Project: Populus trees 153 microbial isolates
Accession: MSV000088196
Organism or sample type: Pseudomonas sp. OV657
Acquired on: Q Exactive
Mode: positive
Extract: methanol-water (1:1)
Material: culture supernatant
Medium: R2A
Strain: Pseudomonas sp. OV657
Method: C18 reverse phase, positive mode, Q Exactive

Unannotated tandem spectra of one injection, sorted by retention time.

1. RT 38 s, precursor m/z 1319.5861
         No.          m/z Intensität %
======================================
           1     375.1304            2
           2     486.1969            9
           3     544.9373            1
           4     658.2863            2
           5     660.2984            3
           6     745.4799            1
           7     876.5505            1
           8     945.0413            1
           9    1219.5773            2
          10    1242.5411            3
          11    1275.5599            2
          12    1301.5750           16
          13    1302.5775            5
          14    1319.5859          100

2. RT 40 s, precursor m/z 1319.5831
         No.          m/z Intensität %
======================================
           1     375.1304            4
           2     468.1901            3
           3     486.1991           10
           4     650.2544            2
           5     658.2829            2
           6     775.5637            2
           7     904.2349            2
           8    1219.5679            3
           9    1242.5428            3
          10    1257.5499            2
          11    1275.5608            3
          12    1301.5715           13
          13    1302.5739            5
          14    1319.5856          100

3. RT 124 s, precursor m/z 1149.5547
         No.          m/z Intensität %
======================================
           1     301.1505           22
           2     396.1870            9
           3     471.2195          100
           4     472.2244           10
           5     509.2352           19
           6     542.2553            6
           7     651.3483           10
           8     679.3453           14
           9     712.3240            7
          10     809.3779           41
          11     810.3752            5
          12     979.4467           47
          13     980.4509            9
          14    1149.5551            9

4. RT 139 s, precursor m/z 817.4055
         No.          m/z Intensität %
======================================
           1     228.1342           43
           2     289.1507           29
           3     299.2077           54
           4     327.2025           77
           5     370.1965           28
           6     398.1668           55
           7     412.1821           30
           8     416.1776           33
           9     426.2708           24
          10     501.2665           51
          11     511.2509           88
          12     529.2614          100
          13     610.3203           31
          14     628.3301           35

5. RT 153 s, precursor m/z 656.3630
         No.          m/z Intensität %
======================================
           1     143.0813            4
           2     171.0764           21
           3     227.1393            5
           4     242.1135           31
           5     284.1602           11
           6     302.1709          100
           7     303.1743            9
           8     327.2026           30
           9     355.1975           28
          10     373.2083            7
          11     487.2508            7
          12     543.2769           22
          13     544.2801            6
          14     656.3611           38

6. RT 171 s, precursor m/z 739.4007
         No.          m/z Intensität %
======================================
           1     171.0764           15
           2     268.1292           10
           3     302.1710            9
           4     381.1769            3
           5     399.2238          100
           6     400.2267           10
           7     410.2389            4
           8     438.1980            4
           9     438.2346            2
          10     456.2451            6
          11     515.2450            3
          12     551.2820            4
          13     569.2928           77
          14     570.2963           14

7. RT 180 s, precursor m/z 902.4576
         No.          m/z Intensität %
======================================
           1     453.1360           62
           2     470.1624           61
           3     471.1457           55
           4     488.1734           45
           5     556.2357           91
           6     566.2198          100
           7     583.2457           67
           8     584.2298           67
           9     601.2581           52
          10     669.3192           58
          11     679.3043           79
          12     696.3312           88
          13     697.3156           52
          14     714.3417           61

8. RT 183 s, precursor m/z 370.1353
         No.          m/z Intensität %
======================================
           1     206.1901           36
           2     207.1935            3
           3     288.1625          100
           4     289.1656           11
           5     370.1349           19

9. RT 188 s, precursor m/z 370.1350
         No.          m/z Intensität %
======================================
           1     206.1902           36
           2     207.1935            3
           3     288.1626          100
           4     289.1658           10
           5     370.1350           19

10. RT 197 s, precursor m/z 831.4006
         No.          m/z Intensität %
======================================
           1     159.0917           16
           2     230.0772           27
           3     244.1083           12
           4     272.1758            7
           5     300.1705           19
           6     315.1661           13
           7     343.1611          100
           8     344.1649            8
           9     359.1351           15
          10     376.1613           17
          11     416.1562            6
          12     456.2452           21
          13     529.2401            7
          14     642.3234            7

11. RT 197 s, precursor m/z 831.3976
         No.          m/z Intensität %
======================================
           1     159.0915           15
           2     230.0771           23
           3     244.1080            9
           4     300.1705           16
           5     315.1657           12
           6     343.1612          100
           7     344.1652            9
           8     359.1347           14
           9     376.1618           17
          10     456.2462           18
          11     484.2185            6
          12     489.2453            5
          13     529.2397            6
          14     642.3243            8

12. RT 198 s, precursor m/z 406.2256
         No.          m/z Intensität %
======================================
           1     120.0808            5
           2     166.0862            3
           3     185.1284            4
           4     208.2058           20
           5     213.1232           11
           6     241.1183            3
           7     249.1234            4
           8     290.1782          100
           9     291.1817           10
          10     324.2532           28
          11     325.2570            4
          12     360.1918            4
          13     388.2141            2
          14     406.2257           68

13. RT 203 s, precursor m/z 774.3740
         No.          m/z Intensität %
======================================
           1     159.0918            9
           2     230.0773           31
           3     272.1753            7
           4     300.1706           20
           5     302.1136           11
           6     315.1662           13
           7     319.1400            8
           8     343.1612          100
           9     344.1649            7
          10     416.1565            4
          11     456.2455           12
          12     484.2189            5
          13     529.2403            5
          14     642.3248            6

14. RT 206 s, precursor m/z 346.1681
         No.          m/z Intensität %
======================================
           1     101.0709            2
           2     158.0965            7
           3     159.0998            8
           4     186.1119            2
           5     187.1440           45
           6     215.1390            8
           7     245.1859            3
           8     263.2115            2
           9     264.1958          100
          10     265.1992            9
          11     320.1581            3
          12     346.1682           80

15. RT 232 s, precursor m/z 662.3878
         No.          m/z Intensität %
======================================
           1     208.2057            3
           2     229.1545            7
           3     234.1236           39
           4     235.1272            4
           5     249.1708           30
           6     277.1657          100
           7     278.1695            9
           8     290.1781            4
           9     342.2382            5
          10     362.2548            6
          11     390.2498           32
          12     391.2530            5

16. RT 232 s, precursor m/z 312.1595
         No.          m/z Intensität %
======================================
           1     108.0444            2
           2     156.0113            7
           3     156.0768            8
           4     157.0149            3
           5     157.0801            3
           6     208.2059          100
           7     209.2093           10
           8     230.1879           37
           9     231.1913            4
          10     245.1032            3
          11     246.1070            2
          12     312.1602            3

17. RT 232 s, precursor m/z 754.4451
         No.          m/z Intensität %
======================================
           1     169.1334            8
           2     197.1283           18
           3     208.2058            8
           4     230.1878            4
           5     263.1389           28
           6     290.1783           22
           7     296.1967           35
           8     312.1602            5
           9     360.1917          100
          10     361.1948           10
          11     367.2701           10
          12     395.2653            7
          13     492.3182            3
          14     754.4460            3

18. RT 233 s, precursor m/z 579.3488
         No.          m/z Intensität %
======================================
           1     208.2058           15
           2     290.1782          100
           3     291.1814           10

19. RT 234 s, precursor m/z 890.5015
         No.          m/z Intensität %
======================================
           1     208.2058           18
           2     230.1879           31
           3     231.1913            2
           4     312.1602          100
           5     313.1635            8

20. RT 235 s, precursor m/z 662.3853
         No.          m/z Intensität %
======================================
           1     208.2057            3
           2     229.1547           10
           3     234.1237           43
           4     235.1275            2
           5     249.1709           33
           6     250.1745            3
           7     277.1658          100
           8     278.1696           10
           9     290.1788            3
          10     342.2385            6
          11     362.2549            6
          12     390.2498           35
          13     391.2533            6

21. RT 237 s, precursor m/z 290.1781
         No.          m/z Intensität %
======================================
           1     208.2057           70
           2     209.2091            6
           3     290.1781          100

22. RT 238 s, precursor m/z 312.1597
         No.          m/z Intensität %
======================================
           1     156.0113            6
           2     156.0768            7
           3     157.0150            2
           4     157.0799            2
           5     208.2059          100
           6     209.2093           11
           7     230.1879           37
           8     231.1913            3
           9     245.1036            2
          10     312.1607            4

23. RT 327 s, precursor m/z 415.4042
         No.          m/z Intensität %
======================================
           1     208.2059          100
           2     209.2094           10
           3     415.4044           65

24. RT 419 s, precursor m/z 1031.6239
         No.          m/z Intensität %
======================================
           1     189.0867            8
           2     256.2268           14
           3     284.2219           49
           4     312.1549            8
           5     399.2489           24
           6     456.2703           13
           7     472.3022           12
           8     482.2859           82
           9     483.2894           11
          10     500.2963           39
          11     585.3854            7
          12     595.3698          100
          13     596.3724           18
          14     613.3806           26

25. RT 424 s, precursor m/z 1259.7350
         No.          m/z Intensität %
======================================
           1     256.2267           11
           2     284.2220           33
           3     399.2485           17
           4     456.2697            8
           5     472.3034            7
           6     482.2860           69
           7     500.2966           38
           8     569.3556            7
           9     595.3699          100
          10     596.3734           13
          11     613.3803           37
          12     726.4644           19
          13     795.4872            8
          14     813.4946            7

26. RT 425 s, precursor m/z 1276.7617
         No.          m/z Intensität %
======================================
           1     256.2263            8
           2     284.2221           20
           3     399.2494           11
           4     456.2695            7
           5     472.3019           12
           6     482.2857           50
           7     500.2968           36
           8     569.3535            7
           9     595.3698          100
          10     596.3721           12
          11     613.3807           51
          12     726.4642           25
          13     795.4847           17
          14     813.4992            9

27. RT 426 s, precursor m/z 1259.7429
         No.          m/z Intensität %
======================================
           1     256.2267           18
           2     284.2217           43
           3     312.1547           13
           4     383.2292           10
           5     399.2484           14
           6     482.2859           63
           7     483.2879           13
           8     500.2965           31
           9     569.3547            8
          10     595.3703          100
          11     596.3747           16
          12     613.3819           29
          13     726.4628           14
          14     795.4846            9

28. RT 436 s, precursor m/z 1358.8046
         No.          m/z Intensität %
======================================
           1     256.2270            8
           2     284.2218           28
           3     298.1397            8
           4     383.2274            8
           5     399.2484           15
           6     468.2700           51
           7     486.2815           32
           8     581.3544          100
           9     582.3577           10
          10     599.3647           58
          11     694.4375            8
          12     712.4487           25
          13     781.4686           15
          14     799.4799           10

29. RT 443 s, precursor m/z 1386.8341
         No.          m/z Intensität %
======================================
           1     256.2269            7
           2     284.2218           21
           3     399.2487           12
           4     456.2700            7
           5     472.3017            7
           6     482.2859           50
           7     500.2964           32
           8     585.3857            7
           9     595.3699          100
          10     596.3730           11
          11     613.3805           49
          12     726.4641           25
          13     795.4860           18
          14     813.4957            9

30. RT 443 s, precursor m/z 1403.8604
         No.          m/z Intensität %
======================================
           1     284.2216           15
           2     399.2489            9
           3     456.2701            6
           4     482.2860           41
           5     500.2964           31
           6     585.3853            6
           7     595.3700          100
           8     596.3736           13
           9     613.3804           57
          10     614.3842            9
          11     726.4644           34
          12     795.4856           24
          13     813.4960           12
          14     908.5699            8

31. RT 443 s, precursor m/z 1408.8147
         No.          m/z Intensität %
======================================
           1     394.0763            2
           2     405.9843            2
           3     473.0961            2
           4     500.0016            2
           5     520.7001            2
           6     596.3752            3
           7     704.2158            2
           8     709.7944            2
           9     726.4672            2
          10     775.6326            3
          11     855.2482            2
          12    1010.5728           14
          13    1011.5763            3
          14    1408.8156          100

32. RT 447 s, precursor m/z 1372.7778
         No.          m/z Intensität %
======================================
           1     256.2272           25
           2     284.2219           70
           3     312.1548           16
           4     383.2283           15
           5     399.2486           26
           6     468.2701           65
           7     482.2862           45
           8     486.2813           42
           9     581.3547          100
          10     595.3705           35
          11     599.3648           72
          12     712.4502           31
          13     781.4721           24
          14     799.4795           16

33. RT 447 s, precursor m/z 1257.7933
         No.          m/z Intensität %
======================================
           1     256.2269           12
           2     284.2220           29
           3     399.2491           20
           4     456.2710           10
           5     472.3008            9
           6     482.2861           65
           7     483.2893           13
           8     500.2965           37
           9     585.3851           10
          10     595.3701          100
          11     596.3727           24
          12     613.3807           47
          13     726.4642           20
          14     795.4857           12

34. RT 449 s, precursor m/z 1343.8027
         No.          m/z Intensität %
======================================
           1     228.1957           25
           2     256.1905           67
           3     284.1601           15
           4     312.1550           34
           5     383.2287           19
           6     454.2545          100
           7     496.3119           14
           8     539.3425           15
           9     558.2751           22
          10     567.3390           86
          11     568.3427           12
          12     680.4239           19
          13     700.3752           16
          14     749.4428           13

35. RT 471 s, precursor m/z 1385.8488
         No.          m/z Intensität %
======================================
           1     256.2270           26
           2     284.1604           16
           3     284.2219           70
           4     296.1961           17
           5     312.1553           39
           6     383.2285           25
           7     482.2862           88
           8     496.3036           35
           9     567.3751           16
          10     572.2927           19
          11     595.3699          100
          12     609.3866           34
          13     708.4543           24
          14     742.4210           15

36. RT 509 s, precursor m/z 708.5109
         No.          m/z Intensität %
======================================
           1     109.0649            3
           2     113.0599            3
           3     123.0805            4
           4     439.2038            5
           5     495.2659           76
           6     496.2690           14
           7     551.3281          100
           8     552.3318           21
           9     566.5126            4
          10     567.4988            6
          11     607.3910           72
          12     608.3939           18
          13     663.4545           17
          14     664.4567            4

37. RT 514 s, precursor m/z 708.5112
         No.          m/z Intensität %
======================================
           1     439.2021            6
           2     495.2659           65
           3     496.2692           12
           4     551.3283          100
           5     552.3316           24
           6     607.3912           69
           7     608.3945           20
           8     663.4534           16
           9     664.4575            5
